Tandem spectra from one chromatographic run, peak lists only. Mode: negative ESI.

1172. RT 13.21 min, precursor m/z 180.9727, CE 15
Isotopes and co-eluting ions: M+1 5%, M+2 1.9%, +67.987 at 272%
strong (>30%): 56.7561 83.0240 104.1496 119.0504 62.6385

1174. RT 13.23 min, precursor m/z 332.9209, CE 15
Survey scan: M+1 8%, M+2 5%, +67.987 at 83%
strong (>30%): 112.9856
medium (5-30%): 171.0659 103.9449 199.2068 219.0578 314.0038

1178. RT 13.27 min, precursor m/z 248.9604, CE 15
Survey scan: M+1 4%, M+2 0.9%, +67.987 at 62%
strong (>30%): 147.0187 184.0725 155.9260 63.0437

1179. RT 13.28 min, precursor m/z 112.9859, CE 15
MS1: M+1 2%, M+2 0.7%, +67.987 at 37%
strong (>30%): 105.7862

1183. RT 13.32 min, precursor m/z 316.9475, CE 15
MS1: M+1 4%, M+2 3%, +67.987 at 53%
strong (>30%): 112.9857 180.8626 77.0182 124.1231
medium (5-30%): 313.7832 197.2334 243.1418 92.0152 222.8018 238.9843 90.9641 298.9185 245.1743 227.2707 238.0925 173.9194 100.9129 114.9883 155.1159 272.2193 270.3107 118.0777 214.8589 147.1680 142.1726 95.1237 150.0946 153.9544 264.1070 66.9559 90.9759 148.0945 237.1286 265.9613 133.0366 110.9270

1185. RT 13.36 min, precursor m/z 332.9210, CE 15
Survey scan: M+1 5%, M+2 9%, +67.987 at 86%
strong (>30%): 112.9865 211.0600
medium (5-30%): 217.1235 278.0678 68.9955 209.0806 265.0457 100.9346 185.0033 213.0721

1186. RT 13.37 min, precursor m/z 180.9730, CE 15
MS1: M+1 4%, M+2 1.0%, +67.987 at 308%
strong (>30%): 63.8706

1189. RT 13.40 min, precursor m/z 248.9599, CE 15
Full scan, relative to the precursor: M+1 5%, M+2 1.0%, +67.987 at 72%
strong (>30%): 187.0831 96.1100 132.8592 130.1653 218.9413 201.1698 183.0677 137.0151 209.9714 96.0728 83.9939 181.9843 92.9968 246.1472 60.0216 120.9653 112.9855 156.0298 130.1118 203.1970 235.1628 83.8859 127.9182
medium (5-30%): 116.1068 202.2021 176.8264 64.9499 57.9687 196.0528 205.1839 237.9275 50.0373 114.9002 242.0135 138.0342 70.0830

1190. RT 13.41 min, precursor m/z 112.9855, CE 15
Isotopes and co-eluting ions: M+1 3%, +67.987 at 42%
strong (>30%): 77.4782

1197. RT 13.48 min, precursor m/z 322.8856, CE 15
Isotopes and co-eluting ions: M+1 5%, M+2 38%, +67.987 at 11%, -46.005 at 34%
strong (>30%): 183.0128 171.8757 169.8630 174.9559 102.9468
medium (5-30%): 102.9694 171.8571 184.0190 104.9298 146.9624 88.9522 192.8266 83.9299 252.8634 197.0272 102.9342 127.8849 197.0325 184.0122 134.8752 258.8428 141.8773 165.9828 314.8524 151.9234 141.8671 93.0327 196.0193 278.7690 84.0220 130.8759 79.9563 145.9309 150.9519 198.0562 100.9324

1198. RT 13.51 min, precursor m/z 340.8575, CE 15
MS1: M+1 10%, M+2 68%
strong (>30%): 301.8916 150.9178 326.8033 192.8422 186.8369 157.9331 233.8537 197.0275 250.8720 86.9366 237.8460 207.8420 206.8722 125.9620 129.9351 206.8490 231.8593 297.2401 136.9155 208.8404

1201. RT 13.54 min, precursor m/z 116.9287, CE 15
strong (>30%): 99.9258 116.9273
medium (5-30%): 101.9299
weak (<5%): 100.9281

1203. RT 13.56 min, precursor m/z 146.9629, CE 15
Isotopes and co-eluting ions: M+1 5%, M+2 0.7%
strong (>30%): 84.9371 79.0398
medium (5-30%): 83.9309

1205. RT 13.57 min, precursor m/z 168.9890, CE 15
strong (>30%): 136.9388

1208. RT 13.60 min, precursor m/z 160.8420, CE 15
strong (>30%): 160.8436 147.8928 160.8381 100.1228

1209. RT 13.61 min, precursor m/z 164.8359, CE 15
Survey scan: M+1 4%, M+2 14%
strong (>30%): 67.5334 60.1435 148.8969 150.0096

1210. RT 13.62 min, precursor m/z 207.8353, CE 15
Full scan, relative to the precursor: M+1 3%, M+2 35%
strong (>30%): 144.8965 131.1688

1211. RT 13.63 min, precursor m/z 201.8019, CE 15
strong (>30%): 107.7483 71.2928

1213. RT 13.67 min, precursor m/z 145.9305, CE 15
strong (>30%): 52.0744
medium (5-30%): 62.0325 122.9858

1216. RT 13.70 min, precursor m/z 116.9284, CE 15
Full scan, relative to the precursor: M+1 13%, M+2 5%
strong (>30%): 99.9255
medium (5-30%): 116.9308

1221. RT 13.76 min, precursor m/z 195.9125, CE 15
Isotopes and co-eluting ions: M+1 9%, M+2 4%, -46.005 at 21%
strong (>30%): 131.8958

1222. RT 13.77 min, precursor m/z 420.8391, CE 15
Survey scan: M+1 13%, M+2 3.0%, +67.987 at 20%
strong (>30%): 174.8777 206.8491 218.8671 130.8870 151.9240 149.9060 146.9378 262.8561
medium (5-30%): 102.9484 150.9156 204.8530 172.8594 222.8447 128.8746 171.1127 250.8384 208.8671 263.8374 262.8848 159.8927 248.8440 101.9452 306.8314 352.8524 201.0085 116.9492 246.8909 249.8551 265.0844 267.7928 287.8531 239.8971 152.9220 270.1520 170.0029 204.8371

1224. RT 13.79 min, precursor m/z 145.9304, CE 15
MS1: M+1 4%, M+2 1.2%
strong (>30%): 58.4264 67.4594 61.5716 77.1621 71.8750 63.1921 67.1805 105.3743

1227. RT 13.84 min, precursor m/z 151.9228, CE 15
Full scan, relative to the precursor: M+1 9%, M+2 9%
strong (>30%): 110.9567

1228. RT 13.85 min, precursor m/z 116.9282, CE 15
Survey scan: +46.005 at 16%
strong (>30%): 79.7399

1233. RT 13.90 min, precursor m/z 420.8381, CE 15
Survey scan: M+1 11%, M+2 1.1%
strong (>30%): 102.9486 149.9079 146.9399 206.8505 174.8804 218.8683 294.8273 250.8393
medium (5-30%): 124.9119 148.8983 216.8495 130.8865 217.8817 195.9163 267.7475 130.8910 174.8755 219.8546 150.9077 310.8227 266.8371 147.9128 202.8418 103.9483 218.8476 147.9431 190.9259 204.8488 150.9148 220.8335 220.8465 151.9238 244.9813 102.9343 292.8329 204.8551

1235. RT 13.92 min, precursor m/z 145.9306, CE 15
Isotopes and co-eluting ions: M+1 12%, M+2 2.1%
strong (>30%): 117.4898 66.2673 83.8596 78.4717
medium (5-30%): 119.8442 118.0907

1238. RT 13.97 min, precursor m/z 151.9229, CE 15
strong (>30%): 126.0786

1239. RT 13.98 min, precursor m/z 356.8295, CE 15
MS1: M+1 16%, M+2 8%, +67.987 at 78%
strong (>30%): 206.8492 148.8990
medium (5-30%): 225.8683 203.8257 204.8351 250.8395 148.9042 203.9049 223.8452 224.8290 207.8502 245.8599 153.9182 220.8281 251.8596 222.8466 222.8148 132.9061 150.9148 209.8276 227.8879 167.0180 312.8369 127.9210 71.9473 313.7783 104.9268 152.8926 229.8625 208.8473 246.8582
weak (<5%): 208.8538 148.8529 150.8982 221.8272 323.8448

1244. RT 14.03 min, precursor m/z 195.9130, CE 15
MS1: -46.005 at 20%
strong (>30%): 152.9060

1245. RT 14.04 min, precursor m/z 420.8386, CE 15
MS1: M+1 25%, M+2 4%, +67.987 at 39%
strong (>30%): 174.8789 149.9077 294.8282 151.9230 195.9114 250.8405 130.8885 206.8502 218.8663
medium (5-30%): 150.9159 70.1009 204.8546 248.8447 173.8676 287.7877 130.9660 162.9314 102.9487 221.8591 287.8590 343.7745 132.9065 303.9242 265.8217 216.8342 153.9169 74.9525 109.0416 146.9357 239.8999 220.8508 265.2567 357.8534 243.8848 131.8974 176.1180

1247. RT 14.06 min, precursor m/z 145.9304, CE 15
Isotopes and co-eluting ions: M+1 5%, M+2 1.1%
strong (>30%): 114.9651 115.2273 59.9682 76.5811 50.7415 120.3402

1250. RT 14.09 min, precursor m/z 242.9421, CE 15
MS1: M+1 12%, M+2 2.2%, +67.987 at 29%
strong (>30%): 174.9571 151.8977 208.8653 102.9716
medium (5-30%): 152.9128 225.8693 86.9751 131.8932 150.9121 226.8808 147.8901

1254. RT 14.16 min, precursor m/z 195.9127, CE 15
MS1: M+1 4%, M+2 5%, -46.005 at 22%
strong (>30%): 110.9133

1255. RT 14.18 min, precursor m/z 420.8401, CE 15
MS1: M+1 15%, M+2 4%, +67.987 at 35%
strong (>30%): 204.8579 151.9232 218.8683 149.9055 224.8837 206.8500 174.8772 166.9105 250.8382 149.9092 102.9500 222.8412
medium (5-30%): 197.9122 219.8731 266.8610 190.9313 307.8261 222.8477 268.8465 233.8931 283.8033 217.8846 100.9040 240.9041 243.8789 131.8988 247.9447 286.7915 130.8887 146.9029 217.8336 165.8833 148.9004 261.8867 292.7917 376.8026

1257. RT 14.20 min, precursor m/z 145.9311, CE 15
strong (>30%): 63.5413 57.3938 130.8090 118.8085

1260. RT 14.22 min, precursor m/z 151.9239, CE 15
strong (>30%): 132.9042

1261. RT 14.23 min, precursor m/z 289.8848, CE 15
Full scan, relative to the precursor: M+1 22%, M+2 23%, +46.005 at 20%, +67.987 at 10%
strong (>30%): 207.8610 208.8680 227.8478 208.8611 127.9552 243.8858
medium (5-30%): 176.8603 227.8558 209.8750 227.8905

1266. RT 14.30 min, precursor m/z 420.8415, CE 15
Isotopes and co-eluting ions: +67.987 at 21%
strong (>30%): 149.9086 195.9164 204.8550 263.8614 130.8887 377.7885 150.9060 149.9286 218.8657 206.8500 287.8492 102.9493 246.7976 194.9067 151.9240 173.9689
medium (5-30%): 222.8421 204.0104 353.8027 262.8623 146.9377 206.8567 131.8986 239.9038 268.8507 158.8611 271.8768 195.9025 286.9161 172.8635 211.1513 211.8652 244.8403 266.8355 174.8770 218.8706

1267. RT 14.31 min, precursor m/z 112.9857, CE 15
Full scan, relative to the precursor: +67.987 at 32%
strong (>30%): 99.9247

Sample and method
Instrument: Waters SYNAPT G2-S
